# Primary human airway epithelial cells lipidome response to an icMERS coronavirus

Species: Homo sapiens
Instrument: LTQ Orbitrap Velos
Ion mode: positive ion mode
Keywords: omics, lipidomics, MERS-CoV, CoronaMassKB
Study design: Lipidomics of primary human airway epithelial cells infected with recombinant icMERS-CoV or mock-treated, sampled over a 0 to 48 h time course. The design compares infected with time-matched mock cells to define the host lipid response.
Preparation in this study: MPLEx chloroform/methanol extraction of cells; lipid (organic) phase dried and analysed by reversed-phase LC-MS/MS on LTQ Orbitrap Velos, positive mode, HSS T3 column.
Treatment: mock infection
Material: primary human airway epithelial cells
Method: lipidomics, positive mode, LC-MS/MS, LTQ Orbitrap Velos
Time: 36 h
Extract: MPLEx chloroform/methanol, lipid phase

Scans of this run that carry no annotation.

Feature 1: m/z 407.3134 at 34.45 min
123.021   4
137.055   3
150.083   3
151.124   4
165.026   3
183.003   5
207.217   2
249.106   5
253.232   3
277.040   15
295.103   44
319.346   3
323.401   5
333.284   5
345.340   2
347.257   7
349.343   9
351.306   13
360.424   4
361.332   9
363.411   4
364.382   4
365.356   3
371.428   10
378.732   3
388.377   38
389.355   100
390.316   5

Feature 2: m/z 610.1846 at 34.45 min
91.054   2
91.058   2
117.071   3
149.045   41
167.056   16
221.084   48
225.043   9
239.095   33
267.000   6
268.980   3
281.052   22
285.010   100
299.062   49
323.226   9
324.230   13
325.233   9
326.967   2
339.037   3
341.017   2
341.236   9
342.240   16
343.243   10
344.977   15
355.070   100
359.028   4
400.985   22
415.037   8
418.996   19

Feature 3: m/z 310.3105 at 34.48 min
81.112   2
95.117   2
111.141   5
114.137   3
128.150   3
135.150   3
152.077   2
165.212   3
167.053   2
179.084   1
184.226   3
191.203   2
193.250   2
198.220   6
218.278   1
222.168   2
231.188   3
232.240   2
233.296   2
275.306   47
292.340   18
293.316   100
294.330   2
298.366   1

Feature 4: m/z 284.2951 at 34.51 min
170.916   4
172.126   4
192.094   5
202.239   5
207.203   4
208.770   4
219.256   6
223.135   12
224.224   18
225.138   8
226.165   6
240.197   5
248.251   12
249.290   14
254.054   6
256.281   7
266.199   100
267.229   44

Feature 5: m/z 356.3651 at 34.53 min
97.016   1
209.216   1
267.275   1
268.173   3
269.137   1
295.346   21
296.327   12
297.313   5
300.140   5
301.195   3
310.364   4
315.298   2
320.290   2
326.363   3
338.360   100
339.301   14
340.227   2

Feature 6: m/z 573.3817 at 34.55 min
290.166   5
323.328   5
331.392   4
353.319   4
377.332   5
433.382   6
441.387   5
443.370   5
451.341   5
453.406   6
455.375   4
461.364   5
485.497   5
495.431   10
497.492   7
499.473   7
513.340   12
514.442   4
515.427   16
517.465   11
527.330   11
529.576   8
536.511   4
537.539   6
538.432   9
554.544   33
555.463   100
556.378   25

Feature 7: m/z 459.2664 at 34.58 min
175.004   2
328.349   1
339.353   1
347.185   1
385.373   1
399.304   1
401.374   2
403.210   100
404.195   2
440.417   2
441.317   11
442.222   3

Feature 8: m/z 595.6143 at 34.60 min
298.319   100
311.282   2
401.266   2
435.418   2
437.356   7
451.360   2
453.443   3
464.528   2
465.278   2
479.200   2
483.370   2
502.232   3
517.447   2
519.395   3
521.363   3
533.460   2
535.499   7
536.364   2
537.523   7
539.418   6
549.564   2
559.441   5
560.533   2
563.335   2
577.460   34
578.284   33
579.236   8
586.539   2

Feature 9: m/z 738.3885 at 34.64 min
184.099   8
270.324   17
338.180   6
429.282   58
430.289   62
490.431   7
504.284   7
548.403   83
555.672   9
560.340   7
584.558   8
618.506   13
626.382   8
640.553   15
644.531   6
650.745   10
653.678   7
666.537   8
677.633   8
678.532   15
679.484   30
680.371   27
694.463   8
695.651   21
702.625   26
703.570   7
720.518   100
721.549   22

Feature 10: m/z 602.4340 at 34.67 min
263.275   5
299.285   32
318.389   5
385.408   7
399.251   6
460.397   5
482.020   6
489.529   7
497.502   16
501.420   5
511.448   5
514.553   7
515.360   64
525.479   5
528.620   5
529.407   4
542.489   8
544.455   16
545.310   5
546.350   11
557.473   11
561.146   6
566.480   9
567.447   12
572.389   5
584.306   100
585.493   71
593.732   13

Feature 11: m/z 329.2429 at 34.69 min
151.117   3
171.111   2
174.958   3
181.231   4
205.247   2
207.200   8
209.093   100
210.037   3
219.189   3
223.276   3
225.152   2
227.282   3
233.227   5
236.187   2
239.056   3
245.299   4
251.142   13
252.997   18
255.271   10
259.137   3
269.192   7
273.151   12
283.228   9
297.311   2
298.371   9
301.300   4
311.151   59
312.356   18

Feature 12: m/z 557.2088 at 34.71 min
183.174   11
207.113   4
208.208   2
299.192   8
327.284   2
337.137   2
340.072   12
371.349   3
411.384   1
425.268   2
427.292   1
439.472   1
443.294   1
445.248   2
446.406   5
482.388   1
497.427   2
498.438   3
499.325   3
500.390   3
501.350   2
521.458   2
522.351   2
538.434   18
539.552   54
540.269   100
541.109   1
548.986   1

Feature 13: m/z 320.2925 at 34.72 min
123.094   7
137.065   8
151.108   8
152.065   7
157.033   10
178.058   13
191.197   7
193.154   8
205.193   7
208.258   18
209.022   9
218.197   8
220.229   7
221.105   6
222.208   8
236.243   9
243.130   11
260.101   7
261.027   9
262.327   8
265.045   82
278.871   12
283.227   20
284.240   29
285.278   22
301.328   60
302.292   100
303.224   35

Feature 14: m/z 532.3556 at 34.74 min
232.109   100
233.206   13
263.190   5
270.322   27
342.289   6
391.406   15
414.332   12
428.368   8
441.399   5
445.427   7
455.509   5
459.419   6
472.508   19
473.400   18
474.440   22
475.374   18
476.361   53
486.520   8
487.444   6
488.403   8
489.392   19
490.430   9
496.377   6
497.381   16
500.383   6
513.538   9
514.479   97
515.435   52

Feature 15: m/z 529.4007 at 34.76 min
211.052   8
262.919   2
267.115   20
347.105   7
361.157   7
417.219   97
473.282   100

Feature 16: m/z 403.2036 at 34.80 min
114.116   1
118.144   1
160.138   2
283.255   2
286.359   5
291.010   3
329.235   4
343.267   1
347.139   100
348.242   1
366.418   3
367.325   2
384.355   14
385.325   14
386.294   2

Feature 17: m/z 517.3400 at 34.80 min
117.070   1
131.086   1
347.141   1
348.144   6
349.147   6
403.204   9
404.207   55
405.210   95
443.264   2
459.271   1
460.270   28
461.273   100
517.336   30

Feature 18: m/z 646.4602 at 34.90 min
308.285   8
362.125   6
460.492   6
461.441   5
505.503   8
516.437   11
527.967   7
534.517   8
557.988   10
559.361   8
560.748   9
561.423   12
565.232   9
572.723   8
586.462   10
587.615   10
588.488   31
590.377   12
600.645   10
602.530   9
610.273   8
611.436   11
614.384   9
618.938   6
628.462   100
629.555   78
637.549   7
638.326   8

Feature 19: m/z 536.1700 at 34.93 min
91.054   2
105.070   2
117.070   9
118.074   1
129.070   1
149.045   36
167.056   14
205.101   1
207.117   2
221.084   7
223.064   8
225.043   1
239.095   6
281.052   48
283.031   1
297.084   3
299.062   100
326.965   2
341.018   5
344.977   12
359.029   15
415.037   54
417.856   2
476.871   5
503.108   11

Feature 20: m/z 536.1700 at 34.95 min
207.177   1
281.051   19
298.974   1
414.316   2
415.269   2
416.396   3
491.508   1
503.168   31
517.499   4
519.124   100
519.812   3

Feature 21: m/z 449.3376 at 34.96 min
109.139   4
123.058   4
151.107   3
255.233   4
267.326   2
319.311   2
329.238   6
333.378   3
345.053   4
363.377   3
371.372   2
375.455   6
376.443   2
379.359   2
387.364   3
389.382   22
391.369   12
393.339   11
403.264   9
405.043   3
408.285   2
413.324   12
414.329   3
417.506   2
421.432   3
431.412   100
432.386   10
433.289   5

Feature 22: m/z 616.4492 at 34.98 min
140.089   7
307.296   6
337.101   6
422.310   6
475.293   6
476.412   27
477.401   20
489.517   7
502.365   11
503.440   70
504.461   35
515.373   21
517.393   26
529.517   19
540.557   7
545.533   8
553.571   6
556.326   17
557.619   15
558.465   25
560.513   9
579.530   6
580.561   11
581.410   16
586.805   7
597.761   19
598.505   100
599.465   55

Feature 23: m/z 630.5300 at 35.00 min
270.332   4
363.270   2
364.344   2
475.445   8
476.439   14
501.519   1
518.431   100
519.417   19
525.468   1
543.454   1
558.635   1
612.450   4
613.490   2
615.438   2

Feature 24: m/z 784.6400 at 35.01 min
146.982   1
184.074   33
207.998   7
270.316   100
403.204   11
459.267   29
515.329   24
577.521   2
599.503   1

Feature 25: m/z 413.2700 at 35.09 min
171.039   4
189.124   5
217.144   4
245.202   10
255.239   7
257.147   3
269.229   7
273.221   4
301.190   100
302.088   7
309.311   4
313.209   4
325.287   5
335.236   9
339.319   4
343.405   5
352.390   4
353.336   8
355.367   17
357.344   20
367.400   4
371.437   13
377.228   4
384.451   5
385.405   6
394.419   28
395.368   45
396.343   7

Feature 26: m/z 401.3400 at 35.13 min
175.088   4
191.105   3
193.151   3
201.176   3
207.134   4
217.241   3
247.233   6
253.274   7
257.284   4
269.203   3
271.267   5
275.276   4
297.336   3
301.366   4
309.203   2
311.334   7
312.316   5
323.288   4
327.230   2
341.353   6
343.280   5
345.284   5
355.384   5
360.395   3
365.336   39
383.342   100
384.321   11
401.341   51

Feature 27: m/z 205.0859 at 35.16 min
95.019   2
103.004   2
107.037   5
117.157   2
119.064   16
121.132   9
126.095   6
127.159   3
132.035   3
133.170   3
134.007   3
135.165   14
139.938   3
145.026   39
146.960   19
149.088   100
161.145   6
163.157   19
164.210   12
168.160   3
177.213   16
187.229   69
188.112   18
192.861   5
201.046   9

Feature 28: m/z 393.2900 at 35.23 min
71.089   16
109.083   11
113.108   28
114.121   18
123.145   9
137.151   8
148.979   60
149.943   64
150.974   46
167.097   13
168.033   12
168.952   8
193.213   7
261.206   6
262.126   12
263.134   18
279.117   13
280.160   61
281.152   100
333.265   21
335.337   71
337.282   8
349.244   9
351.429   14
357.220   11
374.329   8
375.356   96
376.289   17

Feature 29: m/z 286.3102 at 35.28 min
148.906   2
155.102   3
175.156   2
177.108   8
212.177   3
222.888   2
226.132   6
241.124   2
243.237   2
251.284   3
258.308   4
267.302   2
268.294   100
269.139   31

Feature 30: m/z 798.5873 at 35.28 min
102.940   3
112.012   3
120.966   6
138.873   4
162.956   5
184.073   100
207.998   35
266.867   3
270.316   15
276.980   3
325.048   4
335.096   3
359.137   3
364.082   4
447.175   3
479.996   3
486.444   4
591.534   6
618.658   4
737.497   5
737.974   3

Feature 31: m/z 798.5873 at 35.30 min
184.163   17
208.029   11
284.343   10
387.300   5
396.286   8
409.386   6
515.396   11
516.406   5
529.450   49
591.715   6
613.670   11
615.691   5
657.696   11
675.587   6
700.671   10
711.544   8
713.579   21
723.850   5
735.603   11
736.691   7
738.518   14
739.600   100
740.640   24
741.563   5
755.768   18
762.649   13
780.542   62
781.529   17

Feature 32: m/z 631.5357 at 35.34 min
363.313   2
364.324   3
365.336   4
390.305   1
391.348   2
464.404   1
476.476   7
477.499   18
478.428   2
489.529   1
503.508   3
514.448   1
518.608   1
519.450   38
520.451   100
521.449   3
547.421   1
556.509   1
572.429   3
574.570   2
576.553   2
590.490   1
599.536   1
614.575   9
615.427   4
617.692   1

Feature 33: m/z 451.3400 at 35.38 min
139.125   4
151.106   2
193.231   3
283.189   6
293.250   2
307.251   3
309.338   3
319.293   2
329.306   3
337.247   3
349.402   3
363.325   3
373.389   3
377.314   4
381.403   2
387.443   2
391.380   18
392.347   7
393.333   10
395.279   4
401.296   2
415.465   15
416.332   2
419.469   2
421.437   3
433.407   100
434.331   8
442.878   3

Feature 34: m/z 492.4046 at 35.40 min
95.086   40
109.102   45
120.081   51
126.022   77
139.076   36
158.979   32
180.989   33
235.110   31
270.709   32
283.263   47
284.266   100
285.268   85
436.265   55
469.204   34

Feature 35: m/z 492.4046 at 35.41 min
285.264   10
299.180   6
343.182   6
349.145   7
353.357   6
363.383   6
371.223   7
373.199   10
374.275   6
391.362   7
404.674   7
407.327   9
419.345   9
429.374   6
432.445   26
434.413   24
435.437   7
436.308   16
437.228   6
447.368   11
448.359   6
449.378   14
456.240   12
457.494   12
460.400   8
464.297   7
474.423   100
475.431   74

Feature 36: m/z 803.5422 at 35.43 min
184.067   2
413.258   100
414.102   1
471.162   1
497.205   1
519.460   1
527.316   1
618.708   9
647.118   1
660.574   1
687.483   1
691.610   1
705.946   1
715.484   1
718.510   3
721.627   1
727.575   1
729.628   2
733.099   1
743.685   2
745.017   1
759.564   2
767.549   3
768.501   2
771.699   1
785.579   11
786.707   2
803.553   33

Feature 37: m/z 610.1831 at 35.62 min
149.045   19
167.056   8
221.084   28
225.043   3
239.095   21
266.999   3
268.980   1
281.051   12
285.010   39
299.062   28
311.295   1
339.038   1
344.976   6
355.070   100
359.030   2
373.081   2
400.985   12
415.037   9
418.995   10
489.056   2

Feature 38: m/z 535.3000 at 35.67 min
117.031   7
129.099   8
131.062   5
167.132   4
193.130   10
205.129   9
207.098   59
221.155   4
233.183   14
235.136   4
297.247   5
309.234   7
311.158   36
323.274   3
327.283   5
335.287   13
337.253   15
413.213   100
415.253   92
417.426   4
447.424   4
457.275   9
475.380   9
477.347   6
479.437   3
499.596   6
517.388   97
518.339   7

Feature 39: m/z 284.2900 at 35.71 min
83.112   3
99.122   3
129.958   4
137.076   3
154.932   4
172.053   4
186.217   7
187.158   3
198.112   3
199.208   3
208.158   3
210.145   5
211.249   7
214.194   6
220.206   2
224.184   32
225.197   7
226.215   6
227.182   3
228.238   7
238.290   9
239.133   6
240.262   6
241.193   3
255.306   4
256.303   7
266.269   100
267.241   67

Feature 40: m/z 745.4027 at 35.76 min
167.038   5
184.019   5
193.045   46
207.077   8
217.130   5
295.147   30
297.110   21
309.147   5
311.249   6
313.099   31
321.245   11
399.223   64
401.230   30
417.315   15
425.248   9
427.313   5
463.282   5
501.182   15
503.270   100
505.341   23
521.324   12
604.624   13
605.446   8
607.463   8
623.357   84
625.337   41
667.484   6
727.549   12

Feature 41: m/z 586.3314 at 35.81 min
131.115   3
179.057   16
193.172   4
205.183   4
207.126   3
219.138   14
221.096   20
232.128   3
235.139   2
247.230   2
261.188   14
302.125   7
325.267   9
337.273   9
351.239   39
352.281   2
429.285   100
447.283   66
464.311   24
467.425   2
499.308   2
501.325   2
526.386   3
528.169   2
530.294   5
551.588   2
568.241   14
569.357   6

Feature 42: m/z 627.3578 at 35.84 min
309.272   9
323.183   11
329.296   9
345.349   14
373.321   8
385.134   17
453.429   12
485.464   12
495.244   12
497.307   15
515.662   10
529.488   9
539.382   10
542.416   13
551.374   13
552.778   12
554.529   9
555.539   21
564.980   16
567.534   20
568.450   9
569.346   37
571.284   23
581.399   9
591.565   16
596.722   9
609.366   100
610.397   35

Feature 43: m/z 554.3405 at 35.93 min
117.060   6
129.011   4
131.018   1
207.075   100
207.903   2
219.155   1
221.094   26
233.201   2
235.110   6
311.236   9
323.163   1
325.182   10
339.248   2
415.203   3
432.443   4
440.420   1
441.334   9
469.274   1
494.319   2
496.442   2
498.378   2
508.472   1
510.622   2
517.400   1
519.273   44
535.542   3
536.517   16
537.431   14

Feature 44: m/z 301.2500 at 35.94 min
91.086   3
97.126   10
105.066   11
107.095   10
111.115   7
117.107   9
119.136   3
129.087   4
131.038   8
133.036   23
143.120   16
145.120   17
147.072   3
157.107   12
159.076   5
161.148   15
171.130   13
173.153   3
175.190   5
179.220   7
185.109   5
187.187   3
191.207   3
195.226   3
241.289   4
282.323   3
283.255   100
284.251   4

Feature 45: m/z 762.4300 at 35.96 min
184.051   38
185.080   9
186.074   3
281.139   3
282.977   5
371.224   2
433.222   3
434.206   3
435.249   2
479.099   5
505.254   3
506.219   3
507.243   4
577.571   100
603.693   2
642.234   6
646.707   2
674.586   2
677.423   7
699.546   2
703.598   3
704.378   2
726.599   3
727.570   2
743.850   4
744.613   16
745.504   5
753.687   3

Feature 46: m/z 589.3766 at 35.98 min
311.209   8
335.200   13
355.384   8
367.365   9
371.280   8
383.300   13
395.271   15
401.349   9
431.364   12
432.450   10
459.398   10
463.436   12
477.441   10
485.392   10
491.380   9
504.394   12
511.385   9
515.419   11
527.522   10
528.981   11
529.617   37
530.488   48
531.421   48
545.416   16
553.506   15
570.779   23
571.519   100
572.511   22

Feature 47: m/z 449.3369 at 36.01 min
153.121   5
163.140   5
181.200   6
193.165   4
200.033   4
229.189   12
255.222   94
281.319   4
288.742   8
301.256   4
309.312   6
315.149   6
319.234   6
371.333   100
375.381   5
376.337   6
382.346   7
386.267   6
389.413   20
391.297   6
393.425   26
405.165   4
413.875   14
419.465   7
423.368   5
431.504   89
432.395   11
433.210   9

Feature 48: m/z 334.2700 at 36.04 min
101.000   14
113.099   8
115.130   15
135.066   7
136.093   7
149.034   16
151.164   12
163.204   6
167.095   6
171.129   8
175.206   8
208.130   7
210.235   8
222.073   7
234.123   7
249.041   13
250.156   10
257.113   7
260.326   9
274.102   9
288.276   19
291.319   8
292.300   12
299.190   24
299.938   8
304.303   18
316.258   100
317.188   70

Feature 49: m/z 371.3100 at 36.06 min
101.094   1
111.048   4
128.995   22
147.055   18
241.134   28
259.198   100
283.191   2
311.367   2
325.390   1
341.398   3
353.352   10
354.422   4
355.147   3

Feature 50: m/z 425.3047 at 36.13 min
167.157   3
219.153   6
233.188   4
239.216   2
267.223   6
281.227   3
285.266   3
295.085   2
301.295   4
309.152   2
313.184   6
323.334   5
325.270   3
341.273   25
351.339   3
365.380   7
366.315   2
367.226   2
369.266   100
370.266   5
371.363   2
379.361   2
389.427   4
393.326   2
397.393   5
405.485   2
406.465   12
407.416   46

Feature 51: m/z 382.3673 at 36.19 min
307.292   2
322.356   1
323.269   4
324.320   1
340.254   2
354.398   100
364.337   14
365.323   2
